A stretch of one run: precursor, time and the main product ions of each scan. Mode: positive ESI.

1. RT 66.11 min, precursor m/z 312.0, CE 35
m/z	intensidade
186.0	18
195.2	10
269.8	11
293.8	100
294.7	56
309.8	14

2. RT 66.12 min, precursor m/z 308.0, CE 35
m/z	intensidade
271.9	14
279.8	52
287.3	52
289.8	100

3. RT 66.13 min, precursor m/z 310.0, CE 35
m/z	intensidade
231.8	58
267.8	54
282.8	49
283.8	22
289.9	32
306.8	100

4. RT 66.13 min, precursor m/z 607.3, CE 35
m/z	intensidade
606.9	100

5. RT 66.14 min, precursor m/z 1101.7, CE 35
m/z	intensidade
484.8	6
485.8	5
608.0	5
646.9	14
648.0	19
664.9	74
665.9	100
860.0	6
891.9	12
893.0	21
1043.2	7
1044.0	62
1084.1	54
1102.1	17

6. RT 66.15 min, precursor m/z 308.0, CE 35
m/z	intensidade
244.9	100
280.7	93
288.0	29

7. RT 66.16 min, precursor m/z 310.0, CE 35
m/z	intensidade
213.9	31
243.8	50
246.9	57
274.8	75
275.8	18
283.3	77
289.0	17
291.9	71
292.8	41
300.2	100

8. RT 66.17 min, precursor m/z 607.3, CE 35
m/z	intensidade
606.9	100

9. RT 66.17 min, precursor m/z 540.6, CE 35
m/z	intensidade
326.8	2
522.7	6
534.6	100
536.1	2
540.9	3

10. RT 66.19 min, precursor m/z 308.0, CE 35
m/z	intensidade
246.8	14
253.2	30
266.3	10
280.0	13
280.8	70
290.7	100

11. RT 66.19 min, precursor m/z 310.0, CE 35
m/z	intensidade
199.8	17
211.8	23
267.7	100
268.8	10
279.9	12
282.8	5
283.7	4
290.1	4
290.8	11
291.8	74
292.9	17
307.1	11

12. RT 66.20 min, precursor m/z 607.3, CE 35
m/z	intensidade
606.9	100

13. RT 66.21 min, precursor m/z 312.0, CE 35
m/z	intensidade
251.8	8
269.9	20
270.8	60
275.2	9
282.9	15
284.0	12
293.8	100

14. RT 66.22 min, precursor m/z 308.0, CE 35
m/z	intensidade
265.7	64
273.0	45
286.9	100

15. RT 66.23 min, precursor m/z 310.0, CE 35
m/z	intensidade
267.3	31
281.8	97
282.7	38
292.8	100
307.0	34

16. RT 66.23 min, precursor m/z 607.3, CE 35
m/z	intensidade
606.9	100

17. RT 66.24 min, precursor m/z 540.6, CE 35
m/z	intensidade
326.8	2
522.9	4
534.7	100
540.8	3

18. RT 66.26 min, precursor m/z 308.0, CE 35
m/z	intensidade
265.8	99
277.8	35
279.7	55
290.0	100
290.9	22

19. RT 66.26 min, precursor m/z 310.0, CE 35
m/z	intensidade
198.8	5
273.7	10
274.9	7
282.8	4
283.9	25
291.9	100
293.0	8
293.8	11
303.0	29
306.7	11

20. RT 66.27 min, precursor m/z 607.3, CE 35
m/z	intensidade
606.9	100

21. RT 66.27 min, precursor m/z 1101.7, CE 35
m/z	intensidade
484.9	6
485.8	5
606.9	5
608.0	5
647.0	14
647.9	17
664.9	59
665.8	100
892.1	20
893.0	24
1043.4	12
1044.1	69
1084.1	48
1085.3	5

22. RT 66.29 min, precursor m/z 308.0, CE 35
m/z	intensidade
204.8	39
266.8	23
279.8	53
289.7	100

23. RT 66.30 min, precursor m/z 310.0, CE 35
m/z	intensidade
221.9	32
274.0	36
281.8	15
282.7	24
288.8	31
291.9	100
292.8	24
306.8	42

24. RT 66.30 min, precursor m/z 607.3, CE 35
m/z	intensidade
606.8	100

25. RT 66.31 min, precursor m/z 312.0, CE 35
m/z	intensidade
140.9	6
253.9	6
270.3	30
277.1	14
284.7	23
291.0	22
293.8	100

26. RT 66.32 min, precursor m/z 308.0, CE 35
m/z	intensidade
265.8	100
266.7	22
272.9	7
279.9	33
280.8	32
287.3	43
289.8	13
296.0	21

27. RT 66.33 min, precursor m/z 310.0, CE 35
m/z	intensidade
275.8	22
279.7	37
281.9	26
288.7	100
290.9	40
291.8	60

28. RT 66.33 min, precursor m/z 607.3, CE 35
m/z	intensidade
606.9	100

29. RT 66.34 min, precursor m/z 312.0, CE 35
m/z	intensidade
258.1	7
284.9	9
293.8	100
294.7	54

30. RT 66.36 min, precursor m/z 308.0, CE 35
m/z	intensidade
273.0	18
280.8	32
290.1	100
290.9	89

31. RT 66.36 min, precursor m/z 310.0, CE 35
m/z	intensidade
220.8	53
268.8	44
283.0	100

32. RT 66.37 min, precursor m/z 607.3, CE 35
m/z	intensidade
607.0	100

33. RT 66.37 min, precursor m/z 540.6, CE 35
m/z	intensidade
326.8	2
522.7	7
534.6	100

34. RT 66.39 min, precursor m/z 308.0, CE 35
m/z	intensidade
279.9	9
289.9	100
290.7	34

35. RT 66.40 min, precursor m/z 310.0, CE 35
m/z	intensidade
251.8	12
264.8	7
268.7	8
271.1	9
281.3	16
289.3	16
291.8	100
292.7	10
300.4	8
301.0	48

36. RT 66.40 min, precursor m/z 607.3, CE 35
m/z	intensidade
606.9	100

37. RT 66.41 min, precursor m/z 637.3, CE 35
m/z	intensidade
580.9	100
581.8	23

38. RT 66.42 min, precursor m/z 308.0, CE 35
m/z	intensidade
265.7	6
279.7	15
280.7	15
289.7	100

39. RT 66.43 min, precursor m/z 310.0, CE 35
m/z	intensidade
132.8	38
195.8	10
265.8	4
281.8	24
282.7	21
288.8	46
290.7	6
291.8	100
292.7	20

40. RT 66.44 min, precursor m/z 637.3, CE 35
m/z	intensidade
580.8	100
581.8	22

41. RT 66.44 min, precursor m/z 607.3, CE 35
m/z	intensidade
606.9	100

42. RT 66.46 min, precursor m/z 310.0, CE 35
m/z	intensidade
268.8	100
281.9	26

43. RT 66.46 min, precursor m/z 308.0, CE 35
m/z	intensidade
153.8	32
207.9	16
280.7	14
290.0	100
290.7	58

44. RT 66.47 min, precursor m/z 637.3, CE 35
m/z	intensidade
580.8	100
581.8	17

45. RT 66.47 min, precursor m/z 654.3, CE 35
m/z	intensidade
636.8	100

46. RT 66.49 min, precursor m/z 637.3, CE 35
m/z	intensidade
580.9	100
581.8	14

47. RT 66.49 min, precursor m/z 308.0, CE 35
m/z	intensidade
110.9	11
162.9	50
183.9	35
234.9	19
251.0	12
262.2	32
271.1	18
280.8	21
290.1	100
290.8	40
298.8	36

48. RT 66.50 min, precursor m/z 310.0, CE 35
m/z	intensidade
185.8	20
281.8	72
292.9	55
296.8	100
297.8	65

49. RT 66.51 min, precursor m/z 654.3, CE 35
m/z	intensidade
636.8	100

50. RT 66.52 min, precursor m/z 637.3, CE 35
m/z	intensidade
580.8	100
581.8	13

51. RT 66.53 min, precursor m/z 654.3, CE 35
m/z	intensidade
636.8	100

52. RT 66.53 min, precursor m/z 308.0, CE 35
m/z	intensidade
279.7	100
286.9	72
289.7	86
291.2	24

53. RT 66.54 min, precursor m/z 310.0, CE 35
m/z	intensidade
283.0	56
292.9	100

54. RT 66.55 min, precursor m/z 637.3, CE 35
m/z	intensidade
580.8	100
581.8	15

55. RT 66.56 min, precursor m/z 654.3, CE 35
m/z	intensidade
636.7	100

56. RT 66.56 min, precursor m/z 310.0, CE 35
m/z	intensidade
267.7	100
290.2	54
291.8	47

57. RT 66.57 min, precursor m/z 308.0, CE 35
m/z	intensidade
258.9	12
279.3	100
280.1	33
280.8	39
285.3	83
287.7	22
290.0	56
290.7	25
299.3	28

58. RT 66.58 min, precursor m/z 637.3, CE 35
m/z	intensidade
580.9	100
581.8	11

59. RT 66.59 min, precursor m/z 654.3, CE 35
m/z	intensidade
636.8	100

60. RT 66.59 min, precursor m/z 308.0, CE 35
m/z	intensidade
181.9	15
234.9	15
260.8	17
266.1	100
278.9	63
279.8	34
281.7	38
289.8	19
291.1	12

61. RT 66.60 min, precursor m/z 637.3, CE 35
m/z	intensidade
581.0	25
581.8	100
582.9	8

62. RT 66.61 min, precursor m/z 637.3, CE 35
m/z	intensidade
580.8	100
581.9	18

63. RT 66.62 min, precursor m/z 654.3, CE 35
m/z	intensidade
636.8	100

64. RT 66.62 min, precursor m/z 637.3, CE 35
m/z	intensidade
580.9	19
581.9	100
582.9	9

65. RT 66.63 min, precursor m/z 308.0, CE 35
m/z	intensidade
228.2	16
267.3	25
280.8	7
287.7	43
289.9	100
290.8	38
298.7	56

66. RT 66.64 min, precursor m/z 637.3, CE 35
m/z	intensidade
580.8	100
581.8	14

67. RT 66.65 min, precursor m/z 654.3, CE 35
m/z	intensidade
636.8	100

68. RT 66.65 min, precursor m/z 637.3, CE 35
m/z	intensidade
580.9	16
581.9	100
582.8	7

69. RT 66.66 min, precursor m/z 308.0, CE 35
m/z	intensidade
279.9	58
287.1	8
298.7	100

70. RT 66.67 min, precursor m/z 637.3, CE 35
m/z	intensidade
580.8	100
581.9	18

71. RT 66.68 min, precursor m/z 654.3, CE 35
m/z	intensidade
636.8	100

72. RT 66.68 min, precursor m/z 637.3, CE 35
m/z	intensidade
580.8	15
581.9	100
582.8	6

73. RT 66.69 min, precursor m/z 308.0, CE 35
m/z	intensidade
280.8	42
289.7	100

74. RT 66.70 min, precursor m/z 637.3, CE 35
m/z	intensidade
580.8	100
581.8	16

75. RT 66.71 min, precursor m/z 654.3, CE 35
m/z	intensidade
636.8	100
654.0	3

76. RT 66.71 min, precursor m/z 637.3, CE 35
m/z	intensidade
581.0	19
581.9	100
582.8	9

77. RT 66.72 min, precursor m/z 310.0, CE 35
m/z	intensidade
232.0	14
252.0	24
282.8	8
289.3	4
291.8	100

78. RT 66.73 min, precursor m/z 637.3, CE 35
m/z	intensidade
580.8	100
581.9	26

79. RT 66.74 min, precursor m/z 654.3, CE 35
m/z	intensidade
636.8	100

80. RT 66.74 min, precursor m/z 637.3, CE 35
m/z	intensidade
581.1	24
581.9	100
582.8	7

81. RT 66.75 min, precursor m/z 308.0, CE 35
m/z	intensidade
307.5	100

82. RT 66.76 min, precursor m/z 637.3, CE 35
m/z	intensidade
580.8	100
581.8	16

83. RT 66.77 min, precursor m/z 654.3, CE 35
m/z	intensidade
636.8	100

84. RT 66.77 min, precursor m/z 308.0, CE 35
m/z	intensidade
265.9	100
281.8	19
283.9	36
289.8	76
290.7	32

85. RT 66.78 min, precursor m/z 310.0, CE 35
m/z	intensidade
151.8	7
251.9	79
263.9	18
282.1	46
291.1	100
291.8	47
293.1	51
298.1	15
300.7	14

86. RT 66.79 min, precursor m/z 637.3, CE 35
m/z	intensidade
580.8	100
581.8	11

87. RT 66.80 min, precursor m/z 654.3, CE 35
m/z	intensidade
636.8	100

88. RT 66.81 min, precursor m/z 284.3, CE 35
m/z	intensidade
283.8	100

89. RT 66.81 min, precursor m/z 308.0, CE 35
m/z	intensidade
222.9	12
258.8	10
271.9	35
289.8	25
290.9	100

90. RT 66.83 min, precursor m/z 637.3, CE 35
m/z	intensidade
580.8	100
581.8	14

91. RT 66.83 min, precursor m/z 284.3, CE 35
m/z	intensidade
283.8	100

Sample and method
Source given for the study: Solanum lycopersicum
Acquired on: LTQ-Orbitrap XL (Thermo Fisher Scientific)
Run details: dev stage: stage 4 fruit; ecotype: Micro-Tom; tissue: fruit; cultivar: Micro-Tom; organism: Solanum lycopersicum
Study: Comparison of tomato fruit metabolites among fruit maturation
